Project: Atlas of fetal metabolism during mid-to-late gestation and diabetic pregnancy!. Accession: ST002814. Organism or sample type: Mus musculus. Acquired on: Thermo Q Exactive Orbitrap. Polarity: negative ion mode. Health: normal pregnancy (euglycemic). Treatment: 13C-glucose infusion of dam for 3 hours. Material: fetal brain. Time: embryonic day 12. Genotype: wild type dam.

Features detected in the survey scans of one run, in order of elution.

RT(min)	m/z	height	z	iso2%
18.92	758.619	1.9e4	-	-
18.98	414.763	2.0e5	-	-
18.98	177.930	1.9e5	-	-
18.98	116.962	1.7e5	-	-
18.98	134.968	1.0e5	-	-
18.98	360.860	9.6e4	-	-
18.98	400.813	9.3e4	-	-
18.98	160.925	9.3e4	-	-
18.98	72.961	8.9e4	-	-
18.98	160.968	8.4e4	-	-
18.98	512.682	7.7e4	-	-
18.98	160.955	7.6e4	-	-
18.98	116.963	7.2e4	-	-
18.98	498.706	7.2e4	-	-
18.98	198.874	7.0e4	-	-
18.98	620.709	6.8e4	-	-
18.98	198.913	6.4e4	-	-
18.98	476.725	5.6e4	-	-
18.98	154.892	5.3e4	-	-
18.98	150.958	5.0e4	-	-
18.98	236.821	5.0e4	-	-
18.98	220.851	4.8e4	-	-
18.98	160.953	4.6e4	-	-
18.98	198.936	4.4e4	-	-
18.98	236.870	4.3e4	-	-
18.98	198.911	4.2e4	-	-
18.98	176.937	4.0e4	-	-
18.98	154.936	3.9e4	-	-
18.98	660.663	3.9e4	-	-
18.98	114.978	3.8e4	-	-
18.98	514.680	3.7e4	-	-
18.98	154.920	3.6e4	-	-
18.98	682.644	3.3e4	-	-
18.98	74.972	3.2e4	-	-
18.98	341.818	3.0e4	-	-
18.98	179.928	2.8e4	-	-
18.98	160.919	2.5e4	-	-
18.98	138.990	2.5e4	-	-
18.98	95.974	2.4e4	-	-
18.98	636.618	2.3e4	-	-
18.98	118.942	2.2e4	-	-
18.98	644.689	2.0e4	-	-
18.98	614.635	1.7e4	-	-
19.04	182.935	9.1e4	-	-
19.04	618.646	4.9e4	-	-
19.04	680.646	4.7e4	-	-
19.04	432.735	4.3e4	-	-
19.04	161.003	4.2e4	-	-
19.04	116.966	4.1e4	-	-
19.04	72.985	3.6e4	-	-
19.04	508.730	3.4e4	-	-
19.04	612.638	3.2e4	-	-
19.04	569.698	3.0e4	-	-
19.04	401.782	2.9e4	-	-
19.04	509.729	2.8e4	-	-
19.04	576.680	2.7e4	-	-
19.04	620.644	2.1e4	-	-
19.04	720.600	2.0e4	-	-
19.10	116.992	1.2e5	-	-
19.10	116.961	1.0e5	-	-
19.10	116.925	9.9e4	-	-
19.10	696.620	3.8e4	-	-
19.10	578.684	2.6e4	-	-
19.10	198.979	2.5e4	-	-
19.10	222.019	2.4e4	-	-
19.10	796.577	2.3e4	-	-
19.10	570.697	2.1e4	-	-
19.10	94.969	1.9e4	-	-
19.10	190.890	1.8e4	-	-
19.10	677.641	1.7e4	-	-
19.15	550.721	1.8e4	-	-
19.15	517.716	1.7e4	-	-
19.27	736.573	1.3e4	-	-
19.27	872.486	1.0e4	-	-
19.33	182.954	6.6e4	-	-
19.38	184.986	2.8e4	-	-
19.38	178.902	1.5e4	-	-
19.38	584.688	1.2e4	-	-
19.38	497.740	1.1e4	-	-
19.44	182.896	5.0e4	-	-
19.44	674.638	3.4e4	-	-
19.44	184.893	1.5e4	-	-
19.50	184.951	2.4e4	-	-
19.50	650.594	1.6e4	-	-
19.50	118.007	1.4e4	-	-
19.50	566.696	1.3e4	-	-
19.50	616.674	1.2e4	-	-
19.56	125.958	1.7e4	-	-
19.56	117.953	1.7e4	-	-
19.56	253.216	1.0e4	-	-
19.62	183.030	4.0e4	-	-
19.62	314.849	4.0e4	-	-
19.62	712.593	1.7e4	-	-
19.62	496.752	1.3e4	-	-
19.62	470.758	1.3e4	-	-
19.62	540.723	1.0e4	-	-
19.67	396.794	2.0e4	-	-
19.67	94.969	1.7e4	-	-
19.67	518.732	1.2e4	-	-
19.67	269.053	1.2e4	-	-
